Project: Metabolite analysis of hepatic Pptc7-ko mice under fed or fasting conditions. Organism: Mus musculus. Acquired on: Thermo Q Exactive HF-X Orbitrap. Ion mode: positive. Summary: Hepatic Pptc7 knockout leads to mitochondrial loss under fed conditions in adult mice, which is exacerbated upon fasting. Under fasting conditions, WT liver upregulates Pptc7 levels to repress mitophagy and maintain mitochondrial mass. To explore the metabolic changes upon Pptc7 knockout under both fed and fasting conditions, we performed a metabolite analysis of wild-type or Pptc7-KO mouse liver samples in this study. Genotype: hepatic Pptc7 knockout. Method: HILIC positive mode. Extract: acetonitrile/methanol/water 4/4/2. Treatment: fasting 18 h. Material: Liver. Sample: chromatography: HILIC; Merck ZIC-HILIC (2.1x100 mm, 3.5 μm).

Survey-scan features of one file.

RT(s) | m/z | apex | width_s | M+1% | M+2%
705 | 290.1198 | 3.6e5 | 4 | 27 | -
706 | 357.2126 | 3.1e6 | 18 | 17 | 2
706 | 231.0972 | 2.8e6 | 4 | 10 | -
706 | 556.1371 | 1.2e6 | 4 | 21 | 12
706 | 126.0219 | 1.0e6 | 8 | - | -
706 | 460.2686 | 7.5e5 | 9 | 26 | -
706 | 444.0307 | 6.8e5 | 4 | - | -
706 | 146.0187 | 6.0e5 | 12 | - | -
706 | 230.2475 | 6.0e5 | 26 | 26 | -
706 | 339.1210 | 5.7e5 | 4 | - | -
706 | 215.1387 | 5.6e5 | 4 | - | -
706 | 314.1358 | 4.5e5 | 5 | - | -
706 | 130.1590 | 4.4e5 | 15 | - | -
706 | 260.8681 | 3.9e5 | 6 | - | -
706 | 125.0710 | 3.9e5 | 23 | - | -
707 | 486.0623 | 6.2e5 | 4 | - | -
707 | 104.0709 | 6.1e5 | 4 | - | -
707 | 74.0606 | 5.2e5 | 8 | - | -
708 | 88.0762 | 3.8e6 | 10 | 4 | -
708 | 249.1441 | 1.8e6 | 4 | 12 | -
708 | 360.1410 | 7.5e5 | 4 | - | -
708 | 108.0559 | 5.1e5 | 10 | - | -
708 | 148.0966 | 3.8e5 | 9 | - | -
708 | 120.0809 | 3.7e5 | 8 | - | -
709 | 511.0960 | 3.2e6 | 4 | 14 | 4
709 | 124.0870 | 1.6e6 | 9 | 6 | -
709 | 229.1179 | 7.1e5 | 5 | 13 | -
709 | 120.0476 | 6.7e5 | 5 | - | -
709 | 213.1230 | 6.5e5 | 10 | - | -
709 | 171.1125 | 4.4e5 | 6 | - | -
709 | 138.0579 | 1.7e6 | 6 | 4 | -
709 | 140.0680 | 3.8e5 | 7 | - | -
709 | 115.0697 | 3.5e5 | 5 | - | -
709 | 288.2164 | 3.4e5 | 5 | - | -
710 | 110.0715 | 3.7e6 | 6 | 6 | -
710 | 307.0827 | 2.3e6 | 4 | 20 | -
710 | 527.0700 | 1.6e6 | 4 | 21 | 9
710 | 176.1279 | 1.3e6 | 6 | 10 | -
710 | 290.1701 | 8.2e5 | 4 | 16 | -
710 | 360.1283 | 6.3e5 | 4 | 13 | -
710 | 691.0620 | 5.3e5 | 8 | 27 | 47
710 | 673.0693 | 5.1e5 | 4 | 31 | -
710 | 484.1162 | 8.5e5 | 4 | 14 | -
710 | 707.0338 | 6.9e5 | 4 | 28 | 48
710 | 250.0507 | 6.3e5 | 4 | - | -
710 | 101.0713 | 6.1e5 | 4 | - | -
710 | 766.0634 | 5.4e5 | 4 | - | -
710 | 288.2892 | 5.0e5 | 34 | - | -
710 | 247.1286 | 4.5e5 | 3 | - | -
710 | 568.1373 | 3.8e5 | 4 | - | -
711 | 231.1701 | 3.4e6 | 4 | 11 | -
711 | 296.0656 | 1.6e6 | 4 | 8 | 6
711 | 241.1543 | 1.6e6 | 12 | 14 | -
711 | 130.0862 | 1.0e6 | 3 | 6 | -
711 | 225.2070 | 9.4e5 | 10 | 13 | -
711 | 673.0973 | 7.7e5 | 4 | 23 | 22
711 | 782.0379 | 5.2e5 | 4 | 31 | 15
711 | 134.0811 | 4.7e5 | 4 | - | -
712 | 100.0873 | 3.1e6 | 11 | 5 | -
712 | 689.0702 | 1.2e6 | 5 | 25 | -
712 | 711.0531 | 3.6e5 | 3 | 25 | 27
713 | 158.9218 | 1.1e6 | 8 | - | -
713 | 727.0262 | 6.1e5 | 5 | 24 | 31
713 | 96.9281 | 3.5e5 | 3 | - | -
713 | 272.0639 | 3.4e5 | 3 | - | -
715 | 349.0574 | 2.0e6 | 4 | 10 | 11
716 | 291.1294 | 1.5e6 | 4 | 10 | -
716 | 176.8938 | 1.1e6 | 13 | - | -
716 | 387.0132 | 8.5e5 | 4 | 9 | 15
716 | 424.9690 | 3.8e5 | 4 | - | -
716 | 329.0853 | 7.4e5 | 4 | 9 | -
718 | 152.0219 | 1.4e6 | 12 | - | -
718 | 250.8073 | 3.7e5 | 10 | - | -
718 | 269.1257 | 4.1e5 | 6 | - | -
718 | 114.8929 | 3.7e5 | 12 | - | -
719 | 96.9281 | 1.6e6 | 6 | - | -
719 | 214.8496 | 1.5e6 | 10 | - | -
719 | 200.0681 | 1.4e6 | 9 | 8 | -
719 | 394.0424 | 7.1e5 | 7 | - | -
719 | 231.9881 | 5.7e5 | 9 | - | -
719 | 348.0271 | 4.8e5 | 8 | - | -
719 | 312.8266 | 4.3e5 | 9 | - | -
719 | 112.8959 | 1.3e6 | 8 | - | -
719 | 392.9058 | 6.9e5 | 9 | - | -
719 | 201.9334 | 4.6e5 | 12 | - | -
720 | 238.9130 | 1.8e6 | 7 | - | -
720 | 310.8284 | 1.5e6 | 9 | - | -
720 | 408.8052 | 1.1e6 | 7 | - | -
720 | 141.9126 | 7.3e5 | 12 | - | -
720 | 386.8163 | 6.8e5 | 8 | - | -
720 | 544.7603 | 6.5e5 | 8 | 22 | 43
720 | 220.9011 | 5.8e5 | 7 | - | -
720 | 239.8894 | 5.0e5 | 9 | - | -
720 | 582.7162 | 4.6e5 | 7 | 23 | -
720 | 446.7823 | 4.3e5 | 10 | - | -
720 | 235.1508 | 4.2e5 | 6 | - | -
720 | 337.8657 | 3.9e5 | 7 | - | -
720 | 484.7387 | 3.6e5 | 7 | - | -
721 | 122.9245 | 6.5e5 | 9 | - | -
721 | 348.8064 | 5.1e5 | 11 | 15 | 29
721 | 486.8370 | 4.9e5 | 7 | - | -
721 | 348.7842 | 4.6e5 | 9 | - | -
721 | 629.8003 | 4.4e5 | 5 | 47 | 43
721 | 192.9063 | 4.1e5 | 8 | - | -
721 | 668.7594 | 4.1e5 | 5 | - | -
721 | 778.6698 | 3.7e5 | 5 | - | -
721 | 410.8032 | 3.6e5 | 8 | - | -
721 | 290.8831 | 3.6e6 | 8 | 5 | 30
721 | 372.8287 | 2.7e6 | 8 | 6 | 35
721 | 724.8015 | 1.4e6 | 5 | 18 | 61
721 | 470.8055 | 1.2e6 | 7 | 12 | 48
721 | 532.8444 | 9.4e5 | 5 | 10 | -
721 | 484.7935 | 7.9e5 | 8 | - | -
721 | 318.8782 | 7.4e5 | 7 | - | -
721 | 630.8253 | 5.6e5 | 4 | 23 | -
721 | 680.7473 | 4.9e5 | 5 | 20 | 62
721 | 530.8264 | 4.5e5 | 7 | - | -
721 | 310.8501 | 4.2e5 | 13 | - | -
721 | 824.7769 | 3.6e5 | 5 | - | -
721 | 604.7576 | 3.5e5 | 7 | - | -
722 | 610.8505 | 3.0e6 | 7 | 16 | 43
722 | 336.8891 | 2.1e6 | 7 | 8 | 5
722 | 237.8912 | 2.1e6 | 9 | - | -
722 | 96.9281 | 1.9e6 | 5 | - | -
722 | 250.8838 | 1.7e6 | 12 | - | -
722 | 335.8679 | 1.3e6 | 7 | 29 | -
722 | 140.9362 | 1.2e6 | 9 | - | -
722 | 334.8731 | 1.2e6 | 8 | - | -
722 | 703.4128 | 7.4e5 | 11 | - | -
722 | 433.8452 | 7.3e5 | 7 | 17 | 36
722 | 434.8665 | 7.2e5 | 5 | - | -
722 | 666.7592 | 6.8e5 | 5 | - | -
722 | 582.7705 | 6.5e5 | 7 | 19 | 46
722 | 138.9194 | 6.0e5 | 12 | - | -
722 | 531.8229 | 5.6e5 | 7 | 43 | 43
722 | 294.9291 | 5.6e5 | 12 | - | -
722 | 446.7614 | 5.3e5 | 7 | - | -
722 | 506.7826 | 5.3e5 | 7 | - | -
722 | 568.7810 | 5.2e5 | 6 | - | -
722 | 822.7782 | 5.1e5 | 5 | - | -
722 | 806.8036 | 5.0e5 | 5 | - | -
722 | 308.8493 | 4.7e5 | 7 | - | -
722 | 552.8087 | 4.6e5 | 6 | - | -
722 | 778.7243 | 4.4e5 | 5 | 22 | -
722 | 121.0163 | 4.2e5 | 11 | - | -
722 | 650.7855 | 4.1e5 | 7 | - | -
722 | 799.3856 | 3.9e5 | 8 | 53 | -
722 | 486.7915 | 3.9e5 | 8 | - | -
722 | 764.7364 | 3.8e5 | 6 | - | -
722 | 516.8703 | 3.4e5 | 7 | - | -
722 | 708.8273 | 9.3e5 | 6 | 19 | 68
722 | 367.0665 | 4.6e5 | 5 | - | -
722 | 288.8394 | 3.7e5 | 9 | - | -
723 | 114.0664 | 1.3e6 | 9 | - | -
723 | 137.0442 | 9.3e5 | 3 | - | -
723 | 329.1104 | 7.5e5 | 4 | - | -
723 | 136.8379 | 3.5e5 | 6 | - | -
723 | 291.1546 | 1.3e6 | 4 | 16 | -
723 | 136.8347 | 5.7e5 | 5 | - | -
724 | 496.8997 | 3.4e6 | 5 | - | -
724 | 416.8944 | 2.6e6 | 8 | - | -
724 | 156.0419 | 2.3e6 | 16 | - | -
724 | 250.0506 | 1.9e6 | 9 | - | -
724 | 594.8766 | 1.8e6 | 5 | 15 | 34
724 | 454.8314 | 6.3e5 | 7 | - | -
724 | 692.8536 | 5.5e5 | 6 | - | -
724 | 312.0604 | 4.7e5 | 3 | - | -
724 | 320.9151 | 4.7e5 | 7 | - | -
724 | 566.7964 | 3.8e5 | 6 | - | -
724 | 392.8316 | 3.6e5 | 8 | - | -
724 | 454.1701 | 3.4e5 | 14 | - | -
725 | 274.9091 | 2.2e6 | 7 | 6 | 20
725 | 356.8548 | 1.3e6 | 8 | - | -
725 | 498.8976 | 9.3e5 | 5 | 14 | 12
725 | 319.8942 | 6.4e5 | 6 | 13 | 23
725 | 294.8545 | 5.6e5 | 6 | - | -
725 | 358.8527 | 4.4e5 | 7 | - | -
725 | 536.8345 | 3.4e5 | 4 | - | -
726 | 176.1279 | 3.5e6 | 5 | 8 | -
726 | 480.9258 | 2.7e6 | 6 | 13 | 22
726 | 196.8776 | 2.1e6 | 7 | - | -
726 | 578.9027 | 1.3e6 | 5 | 14 | 25
726 | 453.1667 | 1.2e6 | 24 | - | -
726 | 438.8575 | 5.6e5 | 5 | - | -
726 | 198.1098 | 4.6e5 | 5 | - | -
726 | 660.9053 | 4.3e5 | 5 | - | -
726 | 497.9029 | 4.0e5 | 5 | - | -
726 | 676.8794 | 3.9e5 | 5 | - | -
726 | 198.8758 | 3.4e5 | 6 | - | -
726 | 562.9287 | 1.5e6 | 6 | 12 | 17
726 | 340.8808 | 1.5e6 | 5 | 6 | 23
726 | 278.8805 | 5.6e5 | 6 | - | -
726 | 221.9173 | 4.6e5 | 7 | - | -
726 | 520.8604 | 3.5e5 | 5 | - | -
727 | 258.9354 | 2.0e6 | 7 | - | -
727 | 422.8838 | 5.7e5 | 5 | - | -
727 | 158.9218 | 1.9e6 | 13 | - | -
727 | 303.9203 | 4.4e5 | 7 | - | -
727 | 504.8866 | 4.3e5 | 6 | - | -
729 | 78.9562 | 2.0e6 | 6 | - | -
729 | 161.9926 | 1.5e6 | 10 | - | -
729 | 644.9315 | 6.0e5 | 8 | 17 | 25
729 | 324.9069 | 1.8e6 | 8 | 6 | -
729 | 796.5235 | 3.6e5 | 5 | - | -
730 | 464.9519 | 3.7e6 | 8 | 12 | 14
730 | 242.9615 | 3.7e6 | 9 | - | -
730 | 180.9037 | 2.3e6 | 10 | - | -
730 | 546.9549 | 2.2e6 | 7 | 14 | 14
730 | 628.9578 | 1.1e6 | 6 | 15 | 15
730 | 367.9782 | 1.0e6 | 7 | - | -
730 | 406.9100 | 9.0e5 | 8 | - | -
730 | 262.9066 | 8.6e5 | 9 | - | -
730 | 123.9408 | 8.0e5 | 14 | - | -
730 | 287.9463 | 7.9e5 | 8 | - | -
730 | 488.9129 | 7.2e5 | 6 | - | -
730 | 368.9721 | 7.2e5 | 7 | - | -
730 | 570.9159 | 7.0e5 | 6 | 10 | -
730 | 710.9604 | 5.4e5 | 6 | 20 | 18
730 | 344.9098 | 4.8e5 | 7 | - | -
730 | 652.9188 | 4.2e5 | 6 | - | -
730 | 270.9562 | 3.7e5 | 7 | - | -
730 | 123.0553 | 3.2e6 | 73 | - | -
732 | 140.0680 | 6.5e5 | 12 | - | -
732 | 169.9856 | 5.0e5 | 2 | - | -
732 | 780.5498 | 4.7e5 | 4 | - | -
732 | 185.9596 | 4.3e5 | 3 | - | -
732 | 530.9810 | 4.2e6 | 6 | 14 | 7
732 | 308.9330 | 3.6e6 | 8 | 6 | -
732 | 597.0100 | 3.4e6 | 5 | 18 | 4
732 | 228.0215 | 3.3e6 | 6 | 7 | -
732 | 612.9839 | 1.8e6 | 6 | 15 | 10
732 | 679.0130 | 1.8e6 | 4 | 15 | -
732 | 390.9359 | 1.7e6 | 7 | 7 | 7
732 | 472.9391 | 1.4e6 | 6 | 13 | 6
732 | 183.9744 | 1.3e6 | 9 | - | -
732 | 554.9421 | 1.0e6 | 6 | - | -
732 | 694.9869 | 8.9e5 | 5 | 23 | 9
732 | 620.9712 | 8.6e5 | 4 | 15 | -
732 | 685.4347 | 8.5e5 | 8 | 51 | -
732 | 636.9451 | 7.4e5 | 5 | 19 | -
732 | 254.9824 | 6.5e5 | 6 | - | -
732 | 761.0155 | 6.4e5 | 5 | 20 | -
732 | 450.9758 | 6.1e5 | 6 | - | -
732 | 205.9435 | 5.5e5 | 11 | - | -
732 | 328.9355 | 4.9e5 | 5 | - | -
732 | 702.9741 | 4.7e5 | 5 | - | -
732 | 353.9754 | 4.6e5 | 6 | - | -
732 | 776.9898 | 4.1e5 | 5 | - | -
732 | 369.9493 | 3.9e5 | 6 | - | -
732 | 718.9478 | 3.8e5 | 5 | - | -
732 | 284.8883 | 3.6e5 | 8 | - | -
733 | 164.9298 | 2.5e6 | 8 | - | -
733 | 374.9620 | 2.3e6 | 5 | 11 | -
733 | 142.9479 | 2.2e6 | 10 | - | -
733 | 456.9651 | 1.5e6 | 5 | 9 | -
733 | 538.9683 | 1.3e6 | 5 | 13 | -
733 | 271.9725 | 1.1e6 | 6 | - | -
733 | 246.9327 | 9.3e5 | 6 | - | -
733 | 148.9932 | 7.8e5 | 8 | - | -
733 | 189.9696 | 7.2e5 | 7 | - | -
733 | 262.9813 | 5.4e5 | 12 | - | -
733 | 270.9772 | 5.0e5 | 6 | - | -
733 | 250.9487 | 4.4e5 | 7 | - | -
733 | 266.9226 | 3.5e5 | 9 | - | -
733 | 107.9670 | 1.0e6 | 9 | - | -
733 | 168.0993 | 3.7e5 | 6 | - | -
735 | 344.9840 | 5.2e5 | 9 | - | -
737 | 94.9300 | 6.4e5 | 9 | - | -
738 | 169.9856 | 8.4e5 | 3 | - | -
738 | 185.9595 | 6.6e5 | 3 | - | -
738 | 201.9334 | 4.7e5 | 3 | - | -
738 | 780.5500 | 3.8e5 | 3 | - | -
742 | 389.1312 | 1.4e6 | 5 | 13 | 3
742 | 780.5502 | 4.1e5 | 5 | 52 | -
746 | 101.0713 | 5.2e5 | 16 | - | -
746 | 90.0918 | 4.2e5 | 15 | - | -
747 | 223.0743 | 2.0e6 | 8 | 8 | 5
747 | 88.0761 | 1.7e6 | 10 | - | -
747 | 110.0715 | 5.6e5 | 15 | 6 | -
747 | 118.1227 | 5.3e5 | 12 | - | -
747 | 111.0555 | 4.9e5 | 9 | - | -
747 | 138.0579 | 3.6e5 | 8 | - | -
747 | 100.0873 | 3.4e6 | 16 | - | -
747 | 162.1121 | 9.7e5 | 10 | - | -
747 | 125.9378 | 8.4e5 | 6 | - | -
747 | 106.0865 | 7.5e5 | 11 | 5 | -
747 | 276.1549 | 4.4e5 | 5 | 11 | -
748 | 134.1174 | 8.5e5 | 122 | 8 | -
748 | 111.0919 | 4.8e5 | 18 | - | -
749 | 86.9091 | 3.0e6 | 9 | - | -
749 | 74.0970 | 2.5e6 | 18 | 5 | -
749 | 277.0824 | 1.1e6 | 5 | - | -
749 | 293.0561 | 4.2e5 | 4 | - | -
751 | 160.0265 | 8.2e5 | 10 | - | -
751 | 160.2381 | 5.5e5 | 6 | - | -
752 | 139.1228 | 4.8e5 | 344 | - | -
752 | 163.1405 | 4.6e5 | 14 | - | -
752 | 80.0500 | 4.0e5 | 18 | - | -
753 | 160.2416 | 3.5e5 | 3 | - | -
753 | 227.1134 | 4.1e5 | 4 | - | -
753 | 159.1044 | 3.4e5 | 11 | - | -
753 | 104.0709 | 3.4e5 | 7 | - | -
754 | 101.0600 | 4.1e6 | 12 | 6 | -
754 | 182.1147 | 1.8e6 | 9 | - | -
754 | 181.0281 | 2.9e6 | 522 | - | -
754 | 160.6303 | 2.3e6 | 3 | - | -
754 | 159.6382 | 2.3e6 | 3 | - | -
754 | 222.0046 | 5.4e5 | 63 | - | -
754 | 142.0860 | 5.1e5 | 14 | - | -
754 | 272.0171 | 4.7e5 | 144 | - | -
754 | 276.1911 | 4.4e5 | 6 | - | -
755 | 663.4527 | 1.6e6 | 112 | - | -
755 | 238.1102 | 3.6e5 | 14 | - | -
756 | 84.9117 | 3.0e6 | 8 | - | -
756 | 160.0039 | 1.4e6 | 8 | - | -
756 | 74.0606 | 6.1e5 | 476 | - | -
757 | 79.9902 | 2.0e6 | 19 | - | -
757 | 335.0631 | 6.2e5 | 4 | - | -
758 | 222.0546 | 8.2e5 | 265 | - | -
758 | 664.4563 | 7.1e5 | 133 | - | -
758 | 186.0520 | 4.2e5 | 4 | - | -
759 | 336.0560 | 1.5e6 | 4 | - | -
759 | 352.0302 | 4.1e5 | 4 | - | -
759 | 358.0377 | 3.6e5 | 4 | - | -
760 | 185.9591 | 5.7e5 | 3 | - | -
760 | 228.0214 | 4.6e5 | 9 | - | -
760 | 88.0761 | 1.4e6 | 7 | - | -
762 | 225.2070 | 6.7e5 | 162 | - | -
762 | 241.1292 | 5.3e5 | 7 | - | -
762 | 780.5499 | 8.7e5 | 5 | 51 | -
762 | 828.5499 | 4.6e5 | 9 | - | -
762 | 804.5501 | 4.1e5 | 6 | - | -
762 | 796.5228 | 3.8e5 | 7 | - | -
763 | 90.0918 | 4.4e5 | 5 | - | -
764 | 118.1227 | 6.6e5 | 276 | 8 | -
766 | 69.0453 | 4.6e5 | 16 | - | -
766 | 136.0616 | 8.5e5 | 52 | - | -
766 | 721.5060 | 6.0e5 | 68 | - | -
766 | 288.2891 | 3.5e5 | 393 | - | -
767 | 128.9535 | 5.7e5 | 16 | - | -
768 | 111.0555 | 6.4e5 | 11 | - | -
769 | 129.1022 | 3.9e5 | 35 | - | -
771 | 124.0869 | 8.8e5 | 284 | - | -
771 | 138.0579 | 8.6e5 | 10 | - | -
772 | 84.9117 | 6.9e5 | 5 | - | -
773 | 169.9856 | 1.5e6 | 3 | - | -
773 | 185.9595 | 1.0e6 | 3 | - | -
773 | 140.0681 | 8.5e5 | 5 | - | -
773 | 201.9335 | 5.4e5 | 3 | - | -
774 | 143.0296 | 7.8e5 | 5 | - | -
774 | 305.0269 | 6.0e5 | 3 | - | -
774 | 120.0476 | 5.2e5 | 10 | - | -
775 | 185.9900 | 1.6e6 | 5 | - | -
775 | 205.0346 | 1.3e6 | 5 | - | -
775 | 162.1122 | 1.3e6 | 106 | - | -
775 | 283.0450 | 1.3e6 | 3 | - | -
775 | 138.0580 | 1.2e6 | 7 | - | -
775 | 274.2735 | 6.6e5 | 234 | - | -
775 | 204.1228 | 6.6e5 | 142 | - | -
775 | 201.9639 | 5.0e5 | 5 | - | -
775 | 230.2475 | 4.7e5 | 245 | - | -
775 | 179.9820 | 4.5e5 | 4 | - | -
775 | 129.1022 | 4.4e5 | 85 | - | -
776 | 69.0453 | 4.3e5 | 8 | - | -
776 | 130.1590 | 3.9e5 | 43 | - | -
777 | 393.2047 | 4.0e5 | 5 | 18 | -
779 | 106.0865 | 9.9e5 | 287 | - | -
782 | 95.0608 | 1.6e6 | 23 | - | -
784 | 156.0419 | 1.6e6 | 6 | 3 | -
785 | 130.1590 | 3.5e5 | 30 | - | -
788 | 111.0555 | 7.4e5 | 92 | - | -
788 | 115.1232 | 3.4e5 | 44 | - | -
789 | 101.0713 | 6.3e5 | 100 | - | -
791 | 425.0438 | 7.6e5 | 9 | 14 | 4
793 | 126.0220 | 4.5e5 | 61 | - | -
793 | 170.0574 | 4.8e5 | 7 | - | -
794 | 170.0922 | 6.5e5 | 65 | 8 | -
804 | 196.0731 | 4.0e5 | 7 | - | -
807 | 404.1745 | 6.5e5 | 8 | 20 | 5
809 | 249.0631 | 9.5e5 | 7 | 8 | -
814 | 113.1075 | 4.4e5 | 83 | - | -
816 | 100.0873 | 3.9e6 | 109 | - | -
817 | 110.0715 | 1.4e6 | 113 | - | -
819 | 157.0799 | 5.6e5 | 106 | - | -
819 | 271.1048 | 4.3e5 | 6 | 8 | -
826 | 685.4347 | 5.2e5 | 192 | 47 | -
826 | 146.1286 | 4.3e5 | 19 | - | -
826 | 708.5107 | 4.1e5 | 124 | - | -
828 | 120.0809 | 3.7e5 | 196 | - | -
834 | 233.1492 | 2.3e6 | 5 | 9 | -
834 | 169.9856 | 5.2e5 | 3 | - | -
834 | 144.1017 | 5.0e5 | 5 | 7 | -
834 | 194.0574 | 5.5e5 | 6 | 6 | -
836 | 126.0219 | 5.2e5 | 62 | - | -
839 | 345.0775 | 5.3e5 | 10 | - | -
852 | 246.1557 | 6.4e5 | 7 | 8 | -
853 | 232.1400 | 4.3e5 | 6 | 10 | -
856 | 69.0453 | 5.0e5 | 251 | - | -
856 | 111.0919 | 4.9e5 | 79 | - | -
857 | 132.0767 | 9.6e5 | 201 | - | -
